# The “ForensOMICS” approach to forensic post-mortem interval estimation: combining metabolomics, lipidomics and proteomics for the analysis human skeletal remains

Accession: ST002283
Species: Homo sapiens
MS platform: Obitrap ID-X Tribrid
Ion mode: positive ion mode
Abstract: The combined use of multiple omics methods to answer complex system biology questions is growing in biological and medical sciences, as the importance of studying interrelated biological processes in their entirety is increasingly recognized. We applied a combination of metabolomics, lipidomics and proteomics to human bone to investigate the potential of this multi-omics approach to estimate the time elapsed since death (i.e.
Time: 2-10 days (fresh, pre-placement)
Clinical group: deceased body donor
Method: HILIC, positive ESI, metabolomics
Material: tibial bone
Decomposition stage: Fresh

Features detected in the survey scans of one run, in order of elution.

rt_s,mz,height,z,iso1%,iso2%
275,114.1021,1.7e5,-,-,-
275,727.0231,1.4e5,-,-,-
275,567.0253,1.2e5,-,-,-
275,124.0865,1.2e5,-,-,-
275,423.2742,1.1e5,2,31,-
275,312.1543,1.0e5,-,-,-
275,721.5047,9.7e4,-,-,-
275,400.2183,8.4e4,-,-,-
275,921.6879,7.1e4,-,-,-
275,118.1221,7.0e4,-,-,-
275,523.6682,6.9e4,-,-,-
275,429.1792,6.8e4,-,-,-
275,495.2552,6.2e4,-,-,-
275,284.2062,6.0e4,-,-,-
276,281.1212,9.3e4,-,-,-
277,144.1126,2.4e5,-,-,-
278,244.1283,1.6e5,-,-,-
278,422.2004,1.5e5,1,14,-
278,266.1103,1.5e5,-,-,-
278,585.3334,7.4e4,-,-,-
278,285.1547,9.8e4,-,-,-
278,112.0501,9.8e4,-,-,-
278,185.0914,6.8e4,-,-,-
278,158.1170,6.6e4,-,-,-
278,102.1273,6.0e4,-,-,-
280,170.1282,3.8e5,-,-,-
280,687.9320,1.7e5,-,-,-
280,753.9706,1.4e5,-,-,-
280,151.0860,1.3e5,-,-,-
280,771.0489,1.2e5,-,-,-
280,797.4952,1.2e5,-,-,-
280,280.1259,1.1e5,-,-,-
280,165.1016,9.8e4,-,-,-
280,596.7104,9.1e4,3,86,-
280,626.0612,8.4e4,-,-,-
280,110.0708,8.2e4,-,-,-
280,612.7592,7.9e4,-,-,-
280,713.0084,7.9e4,-,-,-
280,208.1073,7.9e4,-,-,-
280,842.0228,7.5e4,-,-,-
